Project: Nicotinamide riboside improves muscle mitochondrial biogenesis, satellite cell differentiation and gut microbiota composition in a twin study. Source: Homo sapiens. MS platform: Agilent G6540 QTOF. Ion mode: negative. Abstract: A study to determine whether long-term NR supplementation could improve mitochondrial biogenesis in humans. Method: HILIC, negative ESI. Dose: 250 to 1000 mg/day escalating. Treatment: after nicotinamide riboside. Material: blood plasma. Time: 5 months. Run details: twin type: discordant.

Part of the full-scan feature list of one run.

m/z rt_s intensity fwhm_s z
641.000 222 1.1e3 28 -
688.998 222 1.1e3 16 -
588.996 222 1.1e3 28 -
687.000 222 1.1e3 23 -
624.999 222 1.0e3 36 -
450.991 222 9.7e2 10 -
436.997 222 9.0e2 6 -
402.999 222 8.5e2 5 -
286.993 222 8.3e2 18 -
629.001 222 8.2e2 7 -
320.994 222 1.2e3 9 -
342.985 222 1.2e3 4 -
452.993 222 1.1e3 11 -
438.994 222 1.0e3 8 -
314.992 222 1.0e3 16 -
707.003 222 9.5e2 45 -
574.992 222 9.0e2 3 -
462.984 222 9.0e2 7 -
649.003 222 8.9e2 13 -
274.996 222 8.9e2 7 -
729.002 222 8.8e2 17 -
679.001 222 8.3e2 25 -
608.998 222 8.2e2 21 -
755.000 222 8.2e2 13 -
357.054 223 1.2e3 6 -
386.991 223 1.1e3 16 -
482.992 223 1.1e3 7 -
633.001 223 9.7e2 38 -
663.000 223 9.4e2 40 -
655.002 223 9.4e2 26 -
595.003 223 8.8e2 9 -
504.994 224 9.9e2 10 -
580.995 224 9.0e2 4 -
486.994 224 1.1e3 6 -
442.987 224 8.7e2 6 -
745.006 224 8.7e2 9 -
835.003 224 8.5e2 21 -
344.990 225 1.1e3 15 -
302.988 225 1.0e3 8 -
538.990 225 8.2e2 5 -
464.996 225 1.2e3 40 -
384.991 225 1.0e3 20 -
606.996 225 9.3e2 9 -
847.018 225 8.1e2 5 -
647.001 225 8.0e2 13 -
228.991 226 1.1e3 36 -
404.997 226 9.7e2 14 -
412.990 226 8.9e2 9 -
530.993 226 8.8e2 9 -
739.002 226 8.4e2 56 -
596.999 227 1.1e3 15 -
659.003 227 9.8e2 56 -
528.994 227 9.1e2 19 -
865.013 227 8.3e2 10 -
348.997 227 8.0e2 7 -
569.000 227 1.1e3 27 -
417.002 227 1.0e3 6 -
519.003 227 8.9e2 12 -
725.001 227 8.1e2 15 -
436.993 228 1.0e3 3 -
306.999 228 1.0e3 10 -
336.991 228 9.2e2 5 -
322.992 228 8.9e2 20 -
735.001 228 8.7e2 6 -
686.996 228 8.5e2 6 -
677.004 228 8.3e2 12 -
717.000 228 8.2e2 11 -
523.001 228 1.1e3 4 -
373.001 228 1.1e3 21 -
823.006 228 8.8e2 45 -
717.016 228 8.2e2 6 -
294.989 229 1.2e3 12 -
396.996 229 1.1e3 12 -
392.990 229 1.0e3 20 -
644.995 229 9.6e2 9 -
492.997 229 9.5e2 4 -
442.995 229 9.0e2 9 -
360.992 229 8.8e2 10 -
450.995 230 1.2e3 35 -
498.997 230 1.1e3 11 -
576.995 230 1.1e3 26 -
420.996 230 1.1e3 29 -
494.996 230 9.1e2 4 -
787.006 230 9.0e2 15 -
727.006 230 9.0e2 11 -
731.002 230 8.8e2 4 -
334.994 230 1.2e3 5 -
186.104 230 1.1e3 48 -
522.994 230 1.0e3 5 -
637.000 230 9.7e2 19 -
527.000 230 9.5e2 26 -
698.999 230 9.4e2 19 -
529.000 230 8.6e2 7 -
616.998 230 8.5e2 14 -
490.995 231 1.1e3 24 -
672.991 231 1.0e3 5 -
560.999 231 9.4e2 32 -
404.992 231 9.1e2 13 -
398.997 231 8.7e2 15 -
259.001 231 8.5e2 6 -
605.000 232 1.2e3 17 -
721.005 232 1.1e3 45 -
537.002 232 1.1e3 22 -
505.003 232 1.1e3 23 -
957.001 232 9.0e2 14 -
410.998 232 8.4e2 7 -
789.006 232 8.3e2 18 -
400.997 232 1.1e3 10 -
250.993 232 1.1e3 12 -
292.989 232 1.1e3 16 -
723.004 232 9.4e2 6 -
574.999 232 9.2e2 15 -
238.994 232 8.7e2 32 -
262.994 233 9.7e2 39 -
608.997 233 9.3e2 15 -
554.994 233 9.0e2 4 -
298.996 233 8.7e2 25 -
422.997 233 1.2e3 31 -
454.998 233 1.1e3 19 -
364.994 233 9.3e2 6 -
805.004 233 8.5e2 24 -
512.992 233 8.2e2 7 -
254.989 233 8.1e2 4 -
571.001 233 8.1e2 10 -
340.998 234 1.2e3 31 -
567.001 234 1.0e3 26 -
456.992 234 9.7e2 6 -
348.993 234 8.8e2 18 -
534.992 234 8.7e2 5 -
873.003 234 8.4e2 25 -
916.999 234 8.3e2 15 -
731.008 234 8.3e2 10 -
779.005 235 9.2e2 26 -
488.991 235 9.1e2 9 -
362.992 235 8.4e2 38 -
278.986 235 8.0e2 10 -
508.991 235 1.0e3 7 -
322.997 235 9.5e2 8 -
597.006 235 9.0e2 12 -
673.002 235 8.8e2 17 -
428.995 236 1.1e3 58 -
476.993 236 1.0e3 20 -
711.012 236 9.5e2 9 -
302.989 236 9.4e2 7 -
412.998 236 9.0e2 13 -
118.993 236 8.7e2 15 -
785.008 236 8.0e2 42 -
514.998 236 1.1e3 41 -
259.000 236 1.0e3 35 -
579.005 236 1.0e3 12 -
496.998 236 1.0e3 55 -
552.994 236 9.0e2 15 -
602.998 237 1.2e3 14 -
555.003 237 9.9e2 5 -
364.989 237 9.6e2 7 -
570.996 237 9.6e2 9 -
595.006 237 9.5e2 7 -
542.993 237 9.2e2 9 -
829.009 237 8.4e2 6 -
509.001 238 9.9e2 4 -
256.987 238 9.6e2 14 -
396.991 238 1.1e3 12 -
596.995 238 1.0e3 9 -
524.994 238 9.9e2 31 -
330.997 238 8.4e2 10 -
410.992 239 1.0e3 29 -
346.999 239 9.8e2 7 -
328.992 239 8.8e2 15 -
682.998 239 8.7e2 17 -
638.993 239 8.3e2 4 -
688.995 239 8.1e2 6 -
336.987 239 1.1e3 9 -
711.003 239 1.1e3 28 -
306.996 239 1.1e3 24 -
593.001 239 1.0e3 15 -
552.997 239 9.0e2 12 -
366.998 239 8.5e2 8 -
318.992 239 8.4e2 12 -
523.000 240 1.3e3 10 -
667.002 240 1.1e3 48 -
338.992 240 1.1e3 5 -
372.996 240 9.5e2 4 -
226.997 240 8.9e2 9 -
192.989 240 8.0e2 5 -
675.002 241 1.2e3 33 -
370.997 241 1.1e3 7 -
702.997 241 1.1e3 23 -
512.997 241 1.1e3 7 -
412.993 241 9.8e2 6 -
705.002 241 9.3e2 51 -
829.004 241 8.4e2 23 -
800.998 241 8.2e2 4 -
442.994 241 1.0e3 6 -
590.993 241 9.5e2 5 -
835.009 241 9.3e2 13 -
745.003 241 8.4e2 27 -
787.002 241 8.1e2 6 -
555.000 242 1.3e3 15 -
532.997 242 1.2e3 39 -
520.997 242 1.1e3 40 -
518.993 242 1.1e3 9 -
322.996 242 1.0e3 10 -
396.999 242 1.0e3 5 -
446.998 242 9.9e2 15 -
616.997 242 9.9e2 11 -
763.006 242 9.6e2 8 -
810.997 242 9.4e2 7 -
416.992 242 9.1e2 4 -
719.006 242 9.0e2 5 -
544.990 242 8.2e2 6 -
714.995 242 8.0e2 16 -
681.001 243 1.2e3 72 -
386.989 243 1.1e3 16 -
262.992 243 9.6e2 7 -
342.993 243 9.5e2 5 -
317.001 243 9.3e2 6 -
482.991 243 9.1e2 6 -
180.990 243 9.0e2 12 -
492.995 243 9.0e2 10 -
380.994 243 8.3e2 15 -
565.000 243 1.2e3 33 -
470.996 243 1.1e3 70 -
488.993 243 1.1e3 16 -
436.994 243 1.1e3 32 -
655.004 243 1.1e3 23 -
661.001 243 9.8e2 17 -
598.998 243 9.3e2 12 -
803.006 243 8.4e2 13 -
378.998 244 9.6e2 46 -
460.998 244 9.4e2 10 -
629.004 244 8.7e2 35 -
729.003 244 8.2e2 35 -
670.998 244 8.2e2 16 -
818.999 244 8.0e2 4 -
424.992 244 1.2e3 33 -
657.005 244 1.1e3 7 -
332.999 244 1.1e3 7 -
578.998 244 1.0e3 20 -
366.995 244 9.7e2 9 -
314.989 244 9.5e2 6 -
528.999 244 9.5e2 31 -
635.003 244 8.2e2 5 -
783.007 244 8.0e2 8 -
506.994 245 1.1e3 12 -
535.000 245 1.0e3 28 -
486.995 245 1.0e3 4 -
610.999 245 9.9e2 38 -
799.003 245 9.8e2 47 -
454.992 245 9.7e2 5 -
286.992 245 9.3e2 9 -
278.988 245 8.6e2 9 -
550.998 246 1.3e3 47 -
464.997 246 1.2e3 6 -
342.987 246 1.0e3 12 -
837.008 246 8.2e2 41 -
839.009 246 8.2e2 13 -
777.006 246 9.4e2 32 -
685.002 246 9.0e2 41 1
609.001 247 1.0e3 23 -
713.005 247 9.9e2 40 -
513.007 247 9.1e2 6 -
236.980 247 8.7e2 4 -
283.000 247 8.5e2 8 -
525.002 247 1.1e3 6 -
498.999 247 1.1e3 18 -
851.006 247 9.0e2 17 -
752.998 247 8.6e2 19 -
408.995 248 1.1e3 12 -
462.997 248 9.9e2 37 -
618.998 248 9.6e2 25 -
665.001 248 9.1e2 33 -
683.003 248 9.0e2 46 -
789.000 248 8.5e2 10 -
771.003 248 8.3e2 59 -
625.004 248 8.1e2 10 -
522.996 249 1.3e3 29 -
540.991 249 1.2e3 9 -
544.996 249 1.2e3 8 -
468.995 249 1.2e3 10 -
537.000 249 1.1e3 19 -
701.007 249 1.1e3 9 -
392.994 249 1.1e3 12 -
336.993 249 1.1e3 17 -
779.002 249 1.1e3 17 -
516.996 249 1.0e3 42 -
509.003 249 9.5e2 6 -
697.005 249 9.4e2 22 -
304.995 249 9.4e2 5 -
633.004 249 9.0e2 4 -
869.016 249 8.6e2 12 -
733.001 249 8.5e2 24 -
354.993 249 8.4e2 9 -
761.004 249 8.3e2 46 -
721.003 249 8.2e2 18 -
434.996 249 1.1e3 22 -
316.995 249 1.1e3 3 -
546.999 249 1.1e3 48 -
652.998 249 1.0e3 47 -
722.997 249 1.0e3 17 -
699.004 249 9.9e2 39 -
570.999 249 9.8e2 17 -
725.006 249 9.7e2 11 -
641.000 249 9.4e2 23 -
606.996 249 9.2e2 21 -
643.001 249 9.2e2 58 -
781.009 249 9.0e2 14 -
873.017 249 8.9e2 6 -
404.997 249 8.9e2 15 -
352.989 249 8.8e2 9 -
591.001 249 8.6e2 9 -
667.013 249 8.2e2 8 -
883.009 249 8.1e2 21 -
478.997 250 1.2e3 26 -
474.994 250 9.5e2 21 -
576.999 250 9.3e2 32 -
250.993 250 9.2e2 20 -
615.003 250 8.9e2 6 -
570.991 250 8.9e2 10 -
647.001 250 8.7e2 40 -
767.002 250 8.6e2 37 -
280.986 250 1.2e3 7 -
480.996 250 1.2e3 46 -
466.997 250 1.1e3 34 -
502.997 250 1.0e3 54 -
568.998 250 9.9e2 14 -
704.996 250 9.9e2 14 -
616.999 250 9.0e2 16 -
672.994 250 8.2e2 9 -
749.003 250 8.2e2 38 -
821.007 250 8.1e2 32 -
382.997 251 1.2e3 18 -
400.994 251 1.2e3 40 -
491.001 251 1.2e3 6 -
296.998 251 1.1e3 24 -
472.998 251 1.1e3 13 -
412.994 251 1.1e3 14 -
613.001 251 1.0e3 40 -
712.995 251 9.7e2 17 -
558.996 251 9.6e2 64 -
527.000 251 9.6e2 14 -
192.990 251 8.8e2 26 -
831.001 251 8.7e2 21 -
636.998 251 8.6e2 3 -
825.000 251 8.5e2 18 -
795.003 251 8.5e2 32 -
833.004 251 8.1e2 53 -
344.988 252 1.2e3 17 -
458.993 252 1.1e3 15 -
645.003 252 1.1e3 12 -
581.000 252 1.0e3 26 -
650.999 252 9.7e2 18 -
506.997 252 9.4e2 15 -
815.007 252 9.2e2 34 -
743.004 252 9.0e2 21 -
550.998 252 8.9e2 18 -
414.996 252 8.9e2 11 -
592.996 252 1.1e3 25 -
346.993 252 1.0e3 21 -
332.997 252 1.0e3 16 -
718.997 252 1.0e3 12 -
517.000 252 9.5e2 4 -
649.004 252 9.2e2 30 -
687.001 252 9.2e2 33 -
679.010 252 8.6e2 15 -
426.994 252 8.5e2 16 -
717.002 252 8.3e2 35 -
334.994 253 1.3e3 29 -
308.996 253 1.2e3 6 -
341.000 253 1.1e3 21 -
432.996 253 1.1e3 23 -
398.999 253 1.1e3 12 -
597.000 253 1.1e3 30 -
553.005 253 1.0e3 7 -
130.993 253 1.0e3 31 -
367.000 253 9.6e2 14 -
787.010 253 9.2e2 9 -
813.010 253 8.7e2 18 -
274.994 253 8.5e2 24 -
262.997 253 8.4e2 12 -
643.007 253 8.2e2 9 -
362.997 253 8.2e2 8 -
512.998 253 8.2e2 7 -
286.987 253 8.1e2 5 -
499.002 254 1.1e3 13 -
302.991 254 1.1e3 14 -
394.985 254 1.1e3 6 -
230.988 254 1.1e3 54 -
252.992 254 9.9e2 37 -
543.000 254 9.7e2 18 -
449.003 254 9.4e2 6 -
352.996 254 9.1e2 10 -
492.996 254 8.9e2 4 -
476.995 254 8.7e2 8 -
877.005 254 8.2e2 36 -
731.004 254 8.0e2 26 -
354.990 254 9.7e2 4 -
388.995 255 1.2e3 26 -
504.999 255 1.1e3 9 -
455.001 255 1.1e3 5 -
506.992 255 1.0e3 10 -
